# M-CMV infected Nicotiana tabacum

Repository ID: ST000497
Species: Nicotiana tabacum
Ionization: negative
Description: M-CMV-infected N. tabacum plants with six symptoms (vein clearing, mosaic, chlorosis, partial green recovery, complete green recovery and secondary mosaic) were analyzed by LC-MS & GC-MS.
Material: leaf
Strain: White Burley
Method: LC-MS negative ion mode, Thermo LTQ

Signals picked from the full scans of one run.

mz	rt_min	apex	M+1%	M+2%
86.1	4.40	8.3e2	-	-
732.4	4.40	6.2e2	72	-
218.2	4.40	5.6e2	-	-
671.5	4.41	4.8e3	35	-
409.3	4.41	2.4e3	-	-
847.4	4.41	1.2e3	58	-
425.4	4.41	7.9e2	-	-
575.3	4.41	6.4e2	-	-
869.3	4.41	6.1e2	-	-
603.2	4.41	5.7e2	-	-
825.4	4.42	2.2e3	61	-
401.1	4.42	1.8e3	38	-
549.0	4.42	7.0e2	-	-
491.3	4.42	5.7e2	-	-
721.4	4.42	5.6e2	-	-
799.4	4.43	1.2e3	70	-
454.5	4.43	7.7e2	-	-
390.3	4.43	7.4e2	-	-
317.5	4.43	7.0e2	-	-
885.3	4.43	6.3e2	-	-
715.1	4.43	3.4e3	42	-
645.2	4.43	3.3e3	34	22
517.3	4.43	1.7e3	-	-
206.3	4.43	1.3e3	-	-
737.3	4.43	9.7e2	-	-
309.0	4.43	9.2e2	-	-
365.2	4.43	8.5e2	-	-
437.1	4.43	7.7e2	-	-
697.1	4.43	6.4e2	-	-
569.0	4.44	4.5e3	39	-
232.1	4.44	1.4e3	-	-
451.3	4.44	1.2e3	-	-
362.4	4.44	8.3e2	-	-
328.3	4.44	8.3e2	-	-
353.3	4.45	4.9e3	26	-
687.4	4.45	1.2e3	-	-
961.1	4.45	7.8e2	-	-
110.1	4.45	6.9e2	-	-
631.1	4.45	6.5e2	-	-
726.5	4.45	6.0e2	-	-
238.3	4.45	5.7e2	-	-
531.3	4.46	2.8e3	48	-
280.6	4.46	1.5e3	-	-
395.1	4.46	1.2e3	-	-
624.4	4.46	8.6e2	-	-
547.1	4.46	7.0e2	-	-
458.3	4.46	6.3e2	-	-
501.1	4.46	6.1e2	-	-
397.1	4.46	5.9e2	-	-
522.3	4.47	1.2e3	-	-
623.2	4.47	1.0e3	-	-
605.2	4.47	7.5e2	-	-
973.3	4.47	6.0e2	-	-
725.5	4.48	1.1e3	-	-
493.4	4.48	1.0e3	-	-
643.3	4.48	9.2e2	-	-
447.2	4.48	6.7e2	-	-
534.4	4.48	6.4e2	-	-
307.2	4.48	1.8e3	-	-
313.3	4.48	1.4e3	-	-
389.2	4.48	8.1e2	-	-
308.3	4.48	8.1e2	-	-
415.2	4.48	7.6e2	-	-
348.4	4.48	7.3e2	-	-
791.6	4.48	6.9e2	-	-
574.6	4.48	6.2e2	-	-
494.5	4.48	6.2e2	-	-
436.7	4.48	5.7e2	-	-
334.6	4.49	1.1e3	-	-
477.3	4.49	9.0e2	-	-
498.7	4.49	9.0e2	-	-
478.3	4.49	8.7e2	-	-
418.9	4.49	8.5e2	-	-
712.9	4.49	8.3e2	-	-
421.2	4.50	1.5e3	-	-
465.3	4.50	9.2e2	-	-
455.2	4.50	7.0e2	-	-
732.4	4.50	6.9e2	-	-
368.6	4.50	6.4e2	-	-
852.5	4.50	5.8e2	-	-
252.1	4.51	1.4e3	-	-
291.2	4.51	8.7e2	-	-
376.5	4.51	8.0e2	-	-
258.9	4.51	6.4e2	-	-
347.0	4.51	5.8e2	-	-
409.3	4.52	4.1e3	24	13
285.2	4.52	9.3e2	-	-
663.5	4.52	6.7e2	-	-
176.3	4.52	6.6e2	-	-
311.2	4.52	3.5e3	35	-
537.1	4.52	2.7e3	21	26
228.3	4.52	1.1e3	-	-
375.4	4.52	9.3e2	-	-
264.2	4.52	8.8e2	-	-
683.6	4.52	8.7e2	-	-
236.3	4.52	7.7e2	-	-
585.1	4.52	7.6e2	-	-
440.7	4.52	6.1e2	-	-
738.6	4.52	6.0e2	66	-
378.7	4.52	5.9e2	-	-
621.3	4.53	1.6e3	35	-
263.1	4.53	1.4e3	-	-
644.4	4.53	6.0e2	-	-
473.3	4.54	8.8e2	-	-
321.1	4.54	8.3e2	-	-
278.3	4.54	7.2e2	-	-
772.4	4.54	6.2e2	-	-
390.5	4.54	6.1e2	-	-
325.3	4.55	3.3e3	27	-
519.4	4.55	2.3e3	37	-
323.2	4.55	2.0e3	-	-
361.2	4.55	8.6e2	-	-
481.2	4.55	7.9e2	-	-
771.4	4.55	7.6e2	-	-
545.3	4.55	7.3e2	-	-
403.1	4.56	9.0e2	-	-
479.2	4.56	8.5e2	-	-
350.5	4.56	6.2e2	-	-
531.5	4.56	6.1e2	-	-
605.4	4.57	7.8e2	-	-
266.5	4.57	7.2e2	-	-
317.0	4.57	5.7e2	-	-
499.2	4.57	1.4e3	46	-
264.9	4.57	9.8e2	-	-
387.0	4.57	7.9e2	-	-
440.9	4.57	7.4e2	-	-
266.2	4.57	6.5e2	-	-
458.6	4.57	6.4e2	-	-
538.6	4.57	5.7e2	-	-
272.8	4.58	1.3e3	-	-
356.7	4.58	1.3e3	-	-
317.6	4.58	8.4e2	-	-
341.3	4.59	2.6e3	25	-
305.1	4.59	1.6e3	-	-
282.6	4.59	1.5e3	-	-
453.3	4.59	1.4e3	-	-
126.1	4.59	1.2e3	-	-
684.7	4.59	5.8e2	-	-
563.3	4.60	1.3e3	46	-
370.5	4.60	9.7e2	-	-
334.8	4.60	9.7e2	-	-
606.7	4.61	9.4e2	-	-
607.6	4.61	7.0e2	-	-
768.5	4.61	5.9e2	-	-
462.5	4.61	5.9e2	-	-
539.4	4.61	1.7e3	36	-
691.2	4.61	1.3e3	57	-
359.3	4.61	1.0e3	31	-
355.4	4.61	1.0e3	-	-
405.1	4.61	8.1e2	-	-
411.1	4.61	7.2e2	-	-
669.4	4.61	7.1e2	-	-
561.3	4.61	6.2e2	-	-
667.2	4.61	6.1e2	-	-
690.1	4.61	5.7e2	-	-
583.0	4.62	2.1e3	40	-
264.5	4.62	1.6e3	-	-
197.2	4.62	1.4e3	-	-
526.5	4.62	7.3e2	-	-
579.4	4.63	2.0e3	32	-
433.2	4.63	1.0e3	-	-
642.4	4.63	8.6e2	-	-
362.4	4.63	6.8e2	-	-
368.2	4.63	6.3e2	-	-
484.2	4.63	6.0e2	-	-
386.8	4.64	7.3e2	-	-
705.4	4.64	6.7e2	-	-
477.4	4.64	6.1e2	-	-
641.5	4.64	6.1e2	-	-
204.2	4.64	5.9e2	-	-
478.6	4.64	5.8e2	-	-
336.6	4.64	5.7e2	-	-
144.2	4.65	2.6e3	-	-
489.3	4.65	1.4e3	38	-
289.1	4.65	1.0e3	-	-
351.1	4.65	9.3e2	-	-
262.8	4.65	7.0e2	-	-
517.2	4.65	6.3e2	-	-
727.4	4.65	6.1e2	-	-
835.2	4.66	3.5e3	54	-
174.2	4.66	2.5e3	-	-
323.2	4.66	2.2e3	30	-
345.2	4.66	1.0e3	-	-
747.1	4.66	8.3e2	61	-
536.8	4.66	7.4e2	-	-
421.2	4.66	7.2e2	-	-
630.6	4.66	6.3e2	-	-
385.2	4.66	8.7e2	-	-
350.2	4.66	6.5e2	-	-
716.2	4.66	6.2e2	-	-
747.4	4.67	1.3e3	37	-
273.0	4.67	1.1e3	-	-
698.5	4.67	9.1e2	-	-
879.2	4.67	8.3e2	-	-
573.4	4.67	7.7e2	-	-
701.0	4.67	7.6e2	-	-
667.6	4.67	7.5e2	-	-
462.9	4.67	6.6e2	-	-
699.1	4.68	4.2e3	-	-
555.3	4.68	1.7e3	48	-
